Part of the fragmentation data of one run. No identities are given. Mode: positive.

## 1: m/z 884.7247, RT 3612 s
- 50-100%: 808.6693
- 10-50%: 646.8102 826.7097
- 0-10%: 628.6302 664.6939 809.6356 825.8873 841.9760 849.7770 866.7781

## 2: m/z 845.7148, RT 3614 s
- 50-100%: 184.0730
- 10-50%: 185.0767 186.0775
- 0-10%: 104.1068 124.9998 184.0472 187.0810

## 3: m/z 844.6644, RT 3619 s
- 50-100%: 183.9829
- 10-50%: 184.9781 186.0477
- 0-10%: 466.3475 505.1489 580.5973 670.5190 800.4072 801.5109 826.8224

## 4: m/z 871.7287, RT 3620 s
- 50-100%: 794.0275 808.8353 853.7220
- 10-50%: 419.4594 679.5342 684.8461 688.4648 736.8000 826.7456 839.5599

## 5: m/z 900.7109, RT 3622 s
- 50-100%: 844.4281 882.7655
- 10-50%: 295.0411 395.2521 543.5892 618.6099 713.2345 715.4327 802.8320 864.6759

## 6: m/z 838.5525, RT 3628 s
- 50-100%: 779.5900
- 10-50%: 655.5651
- 0-10%: 184.1560 633.6737 653.6296 656.2146 658.7861 778.1311 780.5068 819.6051

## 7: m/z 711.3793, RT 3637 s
- 50-100%: 337.3100 694.2645
- 10-50%: 319.2874 340.0181 665.5206 666.5289
- 0-10%: 591.6849 612.7393 664.6191 692.9044

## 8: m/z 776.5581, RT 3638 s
- 50-100%: 652.7531 776.5663
- 10-50%: 392.3407 412.3958 628.7071 733.5616 746.9415 758.5413
- 0-10%: 340.0891 480.2436

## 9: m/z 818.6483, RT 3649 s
- 50-100%: 183.9699 818.6443
- 10-50%: 184.9752 677.6328 775.5571
- 0-10%: 185.9936 534.4108 633.7040 695.6927 800.7258

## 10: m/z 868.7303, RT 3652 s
- 50-100%: 792.7079 810.6444
- 10-50%: 630.7239 648.6815
- 0-10%: 184.0354 793.3734 811.2495

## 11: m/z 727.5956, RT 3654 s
- 50-100%: 709.7263
- 10-50%: 187.1567 385.9608 547.7234 586.6125 629.3914 683.7855 684.7028 691.8038 710.7588

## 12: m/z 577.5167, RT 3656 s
- 50-100%: 577.5095
- 10-50%: 239.2036 265.1821
- 0-10%: 149.1308 151.1046 247.2200 313.3397 321.2869 503.5768 505.5440

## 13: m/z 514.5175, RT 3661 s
- 50-100%: 353.3520 406.4402
- 10-50%: 152.9523 178.2203 203.0990 209.1905 253.0404 313.1858 454.2108 469.5497

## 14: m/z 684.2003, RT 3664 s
- 50-100%: 341.0172 355.0696 359.0280
- 10-50%: 149.0447 221.0841 225.0426 239.0946 285.0092 299.0613 429.0883

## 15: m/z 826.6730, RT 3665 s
- 50-100%: 184.0729 826.6629
- 0-10%: 91.9104 95.1133 104.1060 124.9986 237.9032 297.2511 503.6747 616.7534

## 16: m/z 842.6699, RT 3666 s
- 50-100%: 184.0042
- 0-10%: 578.3810 604.6042 657.5671 766.7476 770.0542 784.8407 807.7563 814.2122 823.6429

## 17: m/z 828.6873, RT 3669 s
- 50-100%: 184.0729
- 10-50%: 185.0764
- 0-10%: 120.9659 124.9996 284.2964 311.7037 334.7743 453.2458 511.7314 787.4307

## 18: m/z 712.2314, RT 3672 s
- 50-100%: 294.3505 430.1535 439.3714 667.7156 695.6882
- 10-50%: 367.3652 373.2134 454.8879 565.5374 650.6023

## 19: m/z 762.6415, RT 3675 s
- 50-100%: 184.0009
- 10-50%: 664.6085
- 0-10%: 184.8906 186.1050 494.1655 522.3420 524.3679 577.6417 690.6599 744.9630

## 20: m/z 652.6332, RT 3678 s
- 50-100%: 341.3315 342.2368
- 10-50%: 169.1093 197.0663 267.2186 268.2593 293.2520 367.2928 368.2093 634.6856

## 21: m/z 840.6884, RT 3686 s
- 50-100%: 655.5456
- 10-50%: 781.5448 797.5935
- 0-10%: 207.9957 456.2313 532.1405 656.1524 699.5245 742.8041 753.3633

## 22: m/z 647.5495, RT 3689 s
- 50-100%: 288.2262 629.6013
- 10-50%: 270.2770 287.2029 289.2681 341.3178 342.3587 343.3039 362.3990 363.3063

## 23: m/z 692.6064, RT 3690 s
- 50-100%: 674.6774
- 10-50%: 616.7209 647.6956
- 0-10%: 376.2227 489.3589 551.5755 592.3684 614.4160 651.4070 656.5920

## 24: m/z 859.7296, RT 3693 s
- 50-100%: 674.6331
- 10-50%: 652.6899 772.5199
- 0-10%: 207.9800 506.3781 507.3198 673.6591 675.5511 761.6385 841.8628

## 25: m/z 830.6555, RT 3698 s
- 50-100%: 787.7216
- 10-50%: 184.0408 537.1750 689.6123 707.5558
- 0-10%: 414.3133 431.4743 602.4955 690.4763 771.4724

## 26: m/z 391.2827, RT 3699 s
- 50-100%: 148.9420 279.1215 294.3434
- 10-50%: 113.0694 299.3746 373.4275
- 0-10%: 165.1615 235.2280 255.2724 293.3321

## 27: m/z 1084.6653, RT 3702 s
- 50-100%: 1067.6210
- 10-50%: 1011.6038 1066.7683
- 0-10%: 446.1686 485.3779 700.5939 1025.7872 1041.7296 1043.0933 1068.5515

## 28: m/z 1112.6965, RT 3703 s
- 50-100%: 787.3309 843.3922 899.4543
- 10-50%: 731.2673 955.5180
- 0-10%: 619.1438 675.2039 1011.5825

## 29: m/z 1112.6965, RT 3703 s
- 50-100%: 1011.7426 1067.6947
- 10-50%: 955.5983
- 0-10%: 899.5406 956.4910 1068.7540

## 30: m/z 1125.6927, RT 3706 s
- 50-100%: 955.6201 1011.6267
- 10-50%: 899.6632 1067.7393
- 0-10%: 332.0288 474.2425 493.4420 1023.1592 1106.7275 1113.8646

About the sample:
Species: Mus musculus
Acquired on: LTQ Orbitrap Velos
Material: brain cortex
Time: 2 days
Treatment: wild-type West Nile virus
Method: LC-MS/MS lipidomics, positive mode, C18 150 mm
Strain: C57BL/6J
Extract: MPLEx chloroform/methanol, lipid phase
Data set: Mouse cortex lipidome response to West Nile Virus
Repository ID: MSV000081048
